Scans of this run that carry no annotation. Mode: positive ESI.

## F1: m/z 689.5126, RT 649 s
strong (>30%): 689.5139
medium (5-30%): 435.2825 602.4736
weak (<5%): 128.0318 190.1836 343.7995 348.2502 410.1446 475.5233 622.7912

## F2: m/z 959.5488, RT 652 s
strong (>30%): 545.2153 649.2250 681.2496 959.5485
medium (5-30%): 523.2312 527.2015 563.2278 567.2222 599.2498 605.2335

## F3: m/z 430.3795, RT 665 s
strong (>30%): 164.0832 165.0909 430.3795
medium (5-30%): 136.0884 205.1217
weak (<5%): 137.0966 220.2780

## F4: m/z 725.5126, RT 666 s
strong (>30%): 725.5134
medium (5-30%): 469.2765 497.3064
weak (<5%): 91.8644 103.8550 159.8761 161.8348 196.1242 197.8684 562.1282

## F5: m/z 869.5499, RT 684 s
strong (>30%): 533.2538 592.2675 593.2750 869.5479
medium (5-30%): 459.2188 571.3524
weak (<5%): 87.8845 87.8905 138.9256 225.0255

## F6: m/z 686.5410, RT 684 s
strong (>30%): 444.3186 686.5435
medium (5-30%): 311.2583
weak (<5%): 83.0856 91.8702 111.8578 252.2752 377.1219 396.4189 601.5984

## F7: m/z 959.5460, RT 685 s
strong (>30%): 545.2151 621.2312 649.2256
medium (5-30%): 577.2407 833.6428 899.5183 927.5265
weak (<5%): 87.0364 199.2565

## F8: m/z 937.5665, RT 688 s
strong (>30%): 404.1965 492.2126 523.2365 599.2509 627.2442 659.2706
medium (5-30%): 253.1337 400.1666 432.1906 460.1880

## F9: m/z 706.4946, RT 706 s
strong (>30%): 439.2034 495.2654 551.3283 607.3920 663.4532
medium (5-30%): 327.0755 383.1405
weak (<5%): 663.5606

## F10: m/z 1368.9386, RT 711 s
strong (>30%): 439.2034 495.2650 551.3270 607.3914 663.4532
medium (5-30%): 383.1403 453.3893 816.9553
weak (<5%): 663.3531

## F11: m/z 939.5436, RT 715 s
strong (>30%): 574.2408
medium (5-30%): 469.1843 523.1995 524.1974 541.2089 542.2098 573.2329 601.2292 629.2203 661.2449

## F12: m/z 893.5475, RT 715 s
strong (>30%): 539.2413
medium (5-30%): 482.1895 614.2346 615.2410
weak (<5%): 481.1847 510.2025 555.2248 893.5452

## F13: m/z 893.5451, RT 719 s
strong (>30%): 539.2412 615.2402
medium (5-30%): 481.1871 482.1895 555.2228 614.2375 893.5548
weak (<5%): 510.2007

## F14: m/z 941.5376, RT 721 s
strong (>30%): 527.2057 581.2418
medium (5-30%): 131.9307 408.1833 462.5106 484.1967 559.2297 631.2188 881.5194 941.5462

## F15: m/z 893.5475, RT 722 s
strong (>30%): 539.2414 615.2411
medium (5-30%): 481.1867 482.1896 614.2371 893.5535
weak (<5%): 555.2225

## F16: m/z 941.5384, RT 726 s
strong (>30%): 527.2048
medium (5-30%): 559.2308 581.2386 631.2153 663.2425 859.5340 881.5173 941.5352
weak (<5%): 499.2109 603.2214

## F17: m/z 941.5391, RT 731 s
strong (>30%): 527.2048 581.2388 941.5379
medium (5-30%): 499.2085 559.2318 603.2271 663.2430 859.5310 881.5222
weak (<5%): 530.1896

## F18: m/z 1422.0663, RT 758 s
strong (>30%): 537.2252 631.2548 909.5494
medium (5-30%): 492.2148 511.2477 555.2373 581.2128 587.2623 613.2386 1325.4855

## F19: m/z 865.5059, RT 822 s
strong (>30%): 583.2535 865.5037
medium (5-30%): 91.8699 138.1348 270.9851 329.0278 609.2651
weak (<5%): 79.0389 828.4884

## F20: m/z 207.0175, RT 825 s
strong (>30%): 115.9640
medium (5-30%): 116.9719 133.9745 165.9910 184.0014
weak (<5%): 148.0865 156.9906 165.1133 190.0969

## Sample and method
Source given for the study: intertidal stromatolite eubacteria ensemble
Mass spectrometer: Q Exactive
Preparation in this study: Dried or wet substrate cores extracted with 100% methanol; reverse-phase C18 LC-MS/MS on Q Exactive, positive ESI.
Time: day 2
Material: stromatolite substrate core
Setting: Middle of pool
Core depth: middle
Method: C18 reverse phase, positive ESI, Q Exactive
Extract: methanol (100%)
Title: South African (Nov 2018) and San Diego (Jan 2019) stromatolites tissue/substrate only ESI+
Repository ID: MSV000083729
